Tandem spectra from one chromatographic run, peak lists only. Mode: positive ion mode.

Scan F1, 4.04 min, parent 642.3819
strong, over 33%: 127.0429	140.1137	208.1057	209.9281	211.1293	239.0502	260.0340	267.1147	298.1179	308.1085	328.1638	329.0486	358.1818	365.1394	369.3450	374.2036	385.2448	430.0886	472.9622	561.1074	602.0123	622.0255

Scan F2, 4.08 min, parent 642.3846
strong, over 33%: 105.0311	125.0198	146.0003	213.1682	234.1371	244.2537	246.9310	254.1322	272.1737	273.8382	293.0140	357.2491	385.2554	415.4836	427.7635	433.1258	489.2870	500.7591	530.9987	544.9805	552.7869	605.5895

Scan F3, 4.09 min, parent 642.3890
strong, over 33%: 187.1478	197.0172	217.0905	217.1299	258.1125	272.1586	385.2421	471.2640	504.0266	520.3094	602.0221	639.2762	640.3174	642.3904 | medium, 8 to 33%: 200.9398	251.0534	301.1639	355.9355	361.7308	431.3993	468.2465	590.2347

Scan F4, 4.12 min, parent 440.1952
strong, over 33%: 145.0298	177.0553 | medium, 8 to 33%: 146.1061	178.0542	279.0617	307.1039	308.0736	323.0905	326.1024	351.0837	382.8581 | weak, up to 8%: 189.0177	206.1647	211.1271	265.0596	265.1384	277.1284	292.0648	293.0608	325.1112	399.0714	418.6724

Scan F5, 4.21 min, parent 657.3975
strong, over 33%: 263.1429 | medium, 8 to 33%: 86.0981	131.1174	145.0268	177.0533	187.1428	242.1501	264.1392	279.1955	392.6507	456.8473	460.9818	470.8931	516.1407	534.5362	538.2565	567.0159	570.1586	580.5576	584.5760	628.7599 | weak, up to 8%: 181.0475

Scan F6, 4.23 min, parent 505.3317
strong, over 33%: 505.3390 | medium, 8 to 33%: 503.3092 | weak, up to 8%: 81.0743	158.9990	159.1179	160.0784	162.1167	215.0228	227.9953	231.1787	271.8946	279.0043	295.1402	323.1459	330.9935	404.0010	411.4572	431.9583	445.2180	449.9638	461.9991	494.7404

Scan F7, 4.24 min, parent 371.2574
strong, over 33%: 157.1012	159.1208	196.1233	227.1424	243.0400	247.9313	253.1403	267.9385	269.1555	271.8912	278.0689	292.1603	335.2325	338.7340	348.7725	349.0004	353.2393	354.2386	355.2604	358.0100	361.6739	369.2643

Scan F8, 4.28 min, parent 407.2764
strong, over 33%: 353.2476	371.2582	389.2683 | medium, 8 to 33%: 145.1025	147.1151	213.1648	243.1371	245.1474	271.1737	307.2465	335.2419	354.2558	372.2518	390.2681	407.2775 | weak, up to 8%: 157.1035	197.1339	197.9377	226.1684	229.1613	231.1711	337.2107

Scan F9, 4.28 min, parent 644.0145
strong, over 33%: 644.0119 | medium, 8 to 33%: 602.0217	641.5156 | weak, up to 8%: 110.9729	140.0671	226.0646	247.0904	277.2573	342.0920	354.9366	374.7674	391.9837	395.1679	526.0125	527.2119	527.2423	558.3754	578.3871	599.1238	601.0455	640.9871	641.0126

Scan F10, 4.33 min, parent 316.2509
strong, over 33%: 149.0596	316.2474 | medium, 8 to 33%: 81.0700	85.0306	115.0371	136.0121	193.0390	198.1111	266.1511	278.1162	291.9353 | weak, up to 8%: 149.0330	151.1100	175.0307	196.1188	240.1456	255.1702	270.9616	274.7785	275.3374	306.0863	314.1772

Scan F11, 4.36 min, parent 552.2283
strong, over 33%: 413.2413	529.2178 | medium, 8 to 33%: 395.2337	431.2504	449.2513	493.1895	511.1983	512.1968	530.2284 | weak, up to 8%: 115.0792	133.0844	154.9286	351.1966	376.1125	413.2011	431.2125	432.2542	472.3556	494.1863	501.2756	527.4833	528.1990

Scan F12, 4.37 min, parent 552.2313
strong, over 33%: 413.2388	511.2040	529.2145 | medium, 8 to 33%: 149.1310	201.1642	235.0605	331.1069	395.2234	414.2403	417.0874	431.2439	432.2444	449.2634	493.2045	494.1900	512.2117	529.0453	530.2120	531.2153 | weak, up to 8%: 185.1262	275.1595	549.3660

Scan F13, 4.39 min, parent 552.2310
strong, over 33%: 529.2136	530.2184 | medium, 8 to 33%: 395.2295	413.2321	414.2404	431.2511	432.2479	493.1966	511.2060	512.2007	512.2784	513.2133	525.1293	552.2231 | weak, up to 8%: 119.0932	176.1507	201.1588	397.2639	492.1626	495.2028	511.1640	531.2123

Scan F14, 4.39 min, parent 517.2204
strong, over 33%: 142.9396 | medium, 8 to 33%: 86.0981	133.0965	147.0786	298.2743	353.2003	403.9357	444.4526	447.3131	514.2269	517.2244 | weak, up to 8%: 105.0468	117.0350	127.0716	131.0022	195.1138	201.1579	245.1005	314.0941	415.0217	510.3167	515.4003

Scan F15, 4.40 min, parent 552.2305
strong, over 33%: 511.1989	529.2121	530.2155 | medium, 8 to 33%: 159.0757	201.1657	395.2292	397.2623	413.2335	432.2471	493.1891	494.2031	512.2059	531.2208 | weak, up to 8%: 362.0195	396.2364	414.2451	431.2464	438.9485	495.1833	497.2903	533.2219	552.2274

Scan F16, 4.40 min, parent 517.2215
strong, over 33%: 142.9381	162.1136	517.2281 | medium, 8 to 33%: 116.0022	129.0656	137.0517	148.0500	149.1314	195.1732	201.0150	202.0284	204.0801	280.1791	289.1021	321.1140	357.2800	373.0452	437.2479	446.7684	467.1382	499.3339	513.9449

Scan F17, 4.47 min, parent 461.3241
strong, over 33%: 461.3229 | medium, 8 to 33%: 409.2661 | weak, up to 8%: 119.0852	140.9941	150.0615	175.1510	182.0863	206.9718	231.0575	237.1021	255.0414	278.1283	330.0677	334.0093	339.9499	354.1321	365.2100	382.9626	447.3391	456.1474	458.2079	459.2278

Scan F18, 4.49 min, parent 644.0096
strong, over 33%: 644.0116 | medium, 8 to 33%: 602.0316 | weak, up to 8%: 101.9412	208.9679	291.1406	304.9638	366.1049	375.1121	398.2779	430.3032	431.3132	454.2621	462.0782	552.6166	571.7753	593.7200	599.1350	612.2845	640.9960	641.2904	641.8687	642.2641

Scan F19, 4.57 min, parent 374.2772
strong, over 33%: 355.2634 | medium, 8 to 33%: 239.1801	356.2670	374.2792 | weak, up to 8%: 119.0849	145.1004	147.1166	159.1171	171.1172	185.1332	199.1480	213.1637	227.1436	227.1796	245.1537	247.1682	254.2040	255.2085	273.1852	319.2429	337.2539	357.2690

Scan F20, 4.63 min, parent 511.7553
strong, over 33%: 500.2473	500.7510 | medium, 8 to 33%: 147.1150	279.0404	481.0896	491.2420	491.7474	501.2500	511.7501 | weak, up to 8%: 149.1314	163.1523	189.0094	189.1649	201.0050	207.0279	219.0142	237.0278	335.0315	395.0602	425.1043	499.1011	501.7460

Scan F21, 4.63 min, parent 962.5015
strong, over 33%: 331.0991	507.1340 | medium, 8 to 33%: 185.0439	415.1169	427.1219	445.1330	489.1134	508.1434	962.4988 | weak, up to 8%: 129.0539	281.0562	299.0769	391.1185	423.3631	425.0956	427.0873	427.2132	446.1390	500.2487	523.1026	525.1380	541.0959

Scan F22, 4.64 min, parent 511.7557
strong, over 33%: 500.2502	500.7495 | medium, 8 to 33%: 219.0190	279.0332	425.0968	481.0970	491.2419	501.2455	511.7517 | weak, up to 8%: 119.0889	129.0586	161.1325	189.0108	189.1599	205.1956	207.0354	426.0876	482.0962	491.3896	492.2392	500.1822	501.7525

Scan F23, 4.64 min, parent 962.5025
strong, over 33%: 427.1155	445.1324	507.1325 | medium, 8 to 33%: 175.1538	281.0696	299.0736	331.0995	409.1172	409.3375	415.1109	446.1310	470.3599	489.1191	508.1324	546.1873	603.7026	631.2667	642.2337	768.0430	818.3428	835.4100	889.4955

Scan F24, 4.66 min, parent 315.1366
strong, over 33%: 149.0610	180.1017 | medium, 8 to 33%: 123.0634	148.9698	180.0702	181.1144	210.1328	214.0746	222.0448	240.0505	242.0687	267.0702	277.0058	279.2155 | weak, up to 8%: 99.9843	105.0337	124.0748	224.0629	243.0842	255.1597	262.0041	313.2018

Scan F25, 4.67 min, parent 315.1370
strong, over 33%: 149.0578	180.1001	240.0549 | medium, 8 to 33%: 120.0804	122.0579	124.0718	125.0793	134.0950	150.0640	173.0711	210.0411	214.0814	240.0274	242.0699	246.1437	255.1689	258.0654	263.1823	281.8526	295.1750	301.1584	303.1609

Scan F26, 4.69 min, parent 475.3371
strong, over 33%: 475.3404 | medium, 8 to 33%: 472.3267	473.3096 | weak, up to 8%: 80.9506	95.0837	147.0458	166.0906	198.9907	225.1392	228.1470	241.1976	243.1376	246.1631	334.8933	337.1800	343.1614	368.0167	374.0767	434.4832	435.0222	449.0955	449.2726

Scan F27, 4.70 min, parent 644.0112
strong, over 33%: 644.0054 | medium, 8 to 33%: 85.0266	149.1343	287.9306	303.1143	329.1357	343.9122	353.1555	368.1352	386.9790	426.1689	447.1150	463.2910	487.2865	569.0813	582.0208	616.5322	622.0257	638.6821	642.0050 | weak, up to 8%: 174.0869	217.0761

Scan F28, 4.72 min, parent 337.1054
strong, over 33%: 337.1047 | weak, up to 8%: 84.0822	95.0866	127.0380	133.0864	138.0749	180.1059	181.0526	181.1071	213.0310	241.0591	258.0596	281.9550	285.0675	295.0150	309.9063	315.1363	316.1505	317.1280	320.1543	324.0699	335.1685

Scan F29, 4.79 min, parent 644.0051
strong, over 33%: 644.0137 | medium, 8 to 33%: 159.1005	254.0863	255.1502	291.1860	303.1345	327.9484	330.0927	343.1691	355.0952	517.9992	563.2630	582.0375	602.0237	627.3810	641.0070 | weak, up to 8%: 167.0078	179.0623	343.1211	389.0556	419.4551	502.9839

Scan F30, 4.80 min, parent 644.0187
strong, over 33%: 644.0129 | medium, 8 to 33%: 141.0681	564.7385	574.7916	606.2932 | weak, up to 8%: 120.0460	183.1433	303.1739	321.0334	322.9778	338.0445	379.2606	379.9563	395.7108	434.9727	505.0976	534.4214	536.1650	539.9913	579.1865	587.0341	602.0216

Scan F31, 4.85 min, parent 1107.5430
strong, over 33%: 1107.5348 | medium, 8 to 33%: 201.1058	204.0863	229.1198	260.9201	347.0893	348.1068	364.6530	413.1825	428.8581	461.1192	523.1021	523.1318	524.1299	525.1342	539.2070	616.8377	771.4856	847.3813	994.9945	1105.8705 | weak, up to 8%: 954.2255

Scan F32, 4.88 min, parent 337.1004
strong, over 33%: 155.0193	155.1001	165.0408	166.0538	175.0757	210.9210	220.0740	233.0801	239.0981	255.9445	256.2592	260.8613	269.9416	271.0378	289.9529	317.1394	335.2218 | medium, 8 to 33%: 95.0801	208.8478	239.8988	268.8631	332.2177

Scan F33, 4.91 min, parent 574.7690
strong, over 33%: 481.0863	563.2635	563.7642 | medium, 8 to 33%: 127.0388	175.1473	261.0302	279.0405	425.0928	554.2635	564.2696	564.7682 | weak, up to 8%: 158.9951	161.1325	170.9956	201.0033	219.0177	227.0156	237.0305	271.2396	335.0290	421.0741	574.7756

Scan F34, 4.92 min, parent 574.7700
strong, over 33%: 481.0836	563.2629	563.7633 | medium, 8 to 33%: 127.0383	219.0154	279.0378	335.0237	425.1024	564.2713 | weak, up to 8%: 95.0838	135.1156	145.0483	162.1362	201.1678	237.0230	291.0391	293.0245	482.0933	499.0975	564.7629	565.2607	574.7668

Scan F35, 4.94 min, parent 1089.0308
strong, over 33%: 331.1000	445.1329	507.1336 | medium, 8 to 33%: 145.0505	415.1221	423.3574	490.1201	507.0462	508.1338 | weak, up to 8%: 177.1661	229.2000	260.9180	325.0722	419.1007	488.7265	489.1318	510.0521	525.1568	926.9384	939.4722	981.5021	1016.5116

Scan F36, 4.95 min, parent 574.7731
strong, over 33%: 563.2642	563.7650 | medium, 8 to 33%: 127.0399	158.9984	173.1340	279.0320	425.0959	481.0904	482.0978	554.2664	564.2673	564.7672	574.7739 | weak, up to 8%: 85.0215	95.0865	195.0175	280.0424	367.1576	551.0479	558.5924	559.1373	565.2675

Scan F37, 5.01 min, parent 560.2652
strong, over 33%: 548.2578	548.7573 | medium, 8 to 33%: 85.0295	127.0381	185.0112	249.0328	323.0318	451.0735	549.2599 | weak, up to 8%: 135.1186	158.9934	162.1339	173.1301	200.9996	221.0374	267.2065	365.3286	371.9368	475.7358	490.2570	539.2523	544.6019

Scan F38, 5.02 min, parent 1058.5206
strong, over 33%: 301.0883	477.1206 | medium, 8 to 33%: 136.0816	145.0539	181.0092	183.0001	188.1046	331.0630	385.1126	406.3880	415.1299	423.3582	459.2337	477.0483	478.1243	495.1282	559.8947	569.3490	607.3665	933.4759	986.0038	986.9963

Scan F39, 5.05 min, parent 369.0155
strong, over 33%: 85.0294	105.0014	116.9984	117.9991	118.9220	122.0269	161.1204	165.1520	223.1650	250.9402	273.9623	297.9832	299.0832	307.9966	318.9980	320.0098	323.1259	325.2396	337.9996	343.6518	359.0112	360.1106

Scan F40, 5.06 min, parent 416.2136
strong, over 33%: 119.0847 | medium, 8 to 33%: 115.9634	120.0890	135.0788	281.1356	294.9834	306.1009	326.0699	377.0237	383.3281	385.1546	405.1383	405.4976	414.2758 | weak, up to 8%: 89.0614	133.0624	153.0533	293.9823	344.1399	369.1555	376.4573	395.4762

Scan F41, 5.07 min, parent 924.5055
strong, over 33%: 145.0499	423.3639	424.3692	567.4064 | medium, 8 to 33%: 127.0390	141.0160	159.0266	159.1207	163.0586	175.1541	191.1843	217.2019	229.1952	405.3515	406.3475	568.4119	581.3773	599.3896	743.4348	761.4388	922.0043	924.4988

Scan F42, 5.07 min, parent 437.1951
strong, over 33%: 437.1958 | medium, 8 to 33%: 157.0847	269.1472	327.1969	416.2790	426.1052	435.2095 | weak, up to 8%: 123.1147	127.0389	165.0700	205.0188	218.9803	244.9973	249.1599	268.0395	269.0014	270.7936	286.0671	311.0385	406.6685	416.1165	434.1889

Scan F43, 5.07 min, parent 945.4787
strong, over 33%: 945.4802 | medium, 8 to 33%: 300.0801	343.0621	361.0686 | weak, up to 8%: 134.0727	137.0233	142.9379	152.8911	166.1314	211.1535	269.0622	290.0570	299.0698	362.0765	375.0157	379.0968	488.8370	493.1990	504.2863	778.7057	845.5084	884.1284

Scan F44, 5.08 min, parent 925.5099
strong, over 33%: 423.3636	424.3676	567.4033	923.4993 | medium, 8 to 33%: 141.0199	145.0483	163.0603	177.1619	189.1576	201.1685	203.1814	365.3215	405.3599	424.4052	441.3761	568.4045	569.4067	599.3964	743.4310	761.4385	922.0081	925.5178

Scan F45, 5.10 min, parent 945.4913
strong, over 33%: 945.4821 | medium, 8 to 33%: 309.1271	358.9137	361.0773	368.1212	437.3600	557.9839	770.1410	771.2858	779.4218	804.9932	918.9105	940.5433 | weak, up to 8%: 177.0526	278.1503	402.0802	462.0584	632.9153	703.6053	798.4293	881.5857	882.4564

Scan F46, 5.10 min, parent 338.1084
strong, over 33%: 119.0521	135.0777	151.1485	179.0350	191.0565	200.1201	206.0285	218.0450	220.0135	237.0306	241.0794	246.9860	250.0347	251.8807	257.0733	265.1244	278.9977	281.0493	283.0553	284.0534	310.9163	336.2562

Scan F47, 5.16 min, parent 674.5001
strong, over 33%: 99.1229	122.0570	136.0780	175.1288	179.0079	185.1383	246.9314	308.0649	375.1742	401.1848	412.2003	452.9536	455.8165	493.0019	495.3653	511.2686	600.0257	609.0544	609.2081	645.5751	671.0878	674.5067

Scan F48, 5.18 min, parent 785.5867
strong, over 33%: 357.2800 | medium, 8 to 33%: 358.2824	375.2902 | weak, up to 8%: 135.1188	149.1321	161.1329	175.1478	195.1389	215.1817	257.2256	275.1992	339.2665	359.2857	376.2916	785.5869

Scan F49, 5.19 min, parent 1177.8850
strong, over 33%: 357.2794	785.5930 | medium, 8 to 33%: 358.2832	375.2900	786.5981 | weak, up to 8%: 215.1787	339.2677	359.2872	376.2928	393.3017	787.6013

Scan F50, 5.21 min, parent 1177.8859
strong, over 33%: 357.2799 | medium, 8 to 33%: 358.2831	785.5912	786.5963 | weak, up to 8%: 195.1372	215.1799	275.2026	359.2824	375.2928	376.2896	787.5958

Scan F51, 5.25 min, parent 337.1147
strong, over 33%: 98.9678	103.0527	136.0095	145.0988	147.0492	153.0791	161.1389	187.1365	192.9498	218.1097	230.8347	232.1454	251.0890	266.9283	283.0525	297.1281	313.1944	314.8392	315.7164	319.2234	329.1629	330.9718

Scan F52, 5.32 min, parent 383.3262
strong, over 33%: 383.3312 | medium, 8 to 33%: 79.0522	81.0690	121.0999	149.1347	161.1286	163.1472	203.1745	239.1809	255.2081	257.2255	365.3142 | weak, up to 8%: 82.0685	83.0851	124.1203	145.1030	158.9987	174.1337	175.1352	207.1013	229.1891	343.1028

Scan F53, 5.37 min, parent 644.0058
strong, over 33%: 644.0025 | medium, 8 to 33%: 447.0015	510.5361	543.3652	555.0032	602.0406 | weak, up to 8%: 170.8567	197.1256	317.2589	399.0858	437.1084	488.0255	505.5520	516.1837	529.3887	535.9281	539.0790	557.0953	568.2122	583.2946	595.6176	620.2977

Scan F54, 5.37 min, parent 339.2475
strong, over 33%: 337.1025 | medium, 8 to 33%: 157.0390	337.0348	337.0565	337.2828 | weak, up to 8%: 118.0004	122.0335	124.0780	136.9333	154.9327	203.1117	215.0225	242.9386	283.9715	295.2021	305.1694	308.1457	321.2948	323.2397	325.6916	329.3192	329.7290

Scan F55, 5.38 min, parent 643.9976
strong, over 33%: 600.9798	640.9986 | medium, 8 to 33%: 76.0202	165.0190	230.9622	245.0049	249.1467	300.0956	386.1236	395.0165	475.2721	486.3090	486.4138	496.0983	505.2826	518.0042	539.9739	578.2179	580.9922	610.0596	610.2956	629.4742

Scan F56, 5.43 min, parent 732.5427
strong, over 33%: 136.0767	184.0751	193.0098	233.1696	328.0070	353.0698	363.1093	364.3252	429.4592	442.1193	481.0457	527.2487	527.9845	555.3845	561.9075	584.4835	622.0254	623.0440	691.0306	698.7156	716.8807	732.5511

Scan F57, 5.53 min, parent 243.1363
strong, over 33%: 243.1357 | medium, 8 to 33%: 163.0067 | weak, up to 8%: 102.9709	125.0277	131.0503	135.0760	141.1392	158.9948	181.0154	182.0078	188.0492	195.0188	196.0324	207.0879	209.1530	227.0970	236.1352	239.0231

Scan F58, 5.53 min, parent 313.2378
strong, over 33%: 149.0609	313.2342 | medium, 8 to 33%: 110.0682	150.0656	187.1128	244.1354	287.2205	293.2118	294.2200	311.1734 | weak, up to 8%: 85.0283	117.0688	146.9874	149.0292	149.1372	196.1333	206.1843	228.9577	261.2242	287.0006	292.9514

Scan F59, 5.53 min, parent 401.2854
strong, over 33%: 401.2914 | medium, 8 to 33%: 118.0865	177.0230	198.0028	200.9996	229.9220	316.9921	332.8951	370.0194	377.0035	377.9958	378.9984	382.0049	383.3076 | weak, up to 8%: 115.9575	126.0916	133.0618	161.0026	172.9760	287.0201	351.9755	356.9916

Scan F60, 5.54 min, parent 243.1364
strong, over 33%: 243.1372 | medium, 8 to 33%: 203.9960 | weak, up to 8%: 99.0997	114.0619	135.0798	138.9926	161.1072	190.9844	201.1289	206.0218	207.1509	221.9994	228.1155	238.0285

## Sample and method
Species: Homo sapiens
Mass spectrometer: impact
Study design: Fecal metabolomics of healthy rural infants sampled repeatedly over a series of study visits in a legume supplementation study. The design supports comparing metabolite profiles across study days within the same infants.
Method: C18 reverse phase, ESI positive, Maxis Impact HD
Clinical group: healthy
Extract: ethanol-water (9:1)
Material: feces
Time: day 2
Title: Malawi Legume Study
Tags: Stool, metabolomics
MassIVE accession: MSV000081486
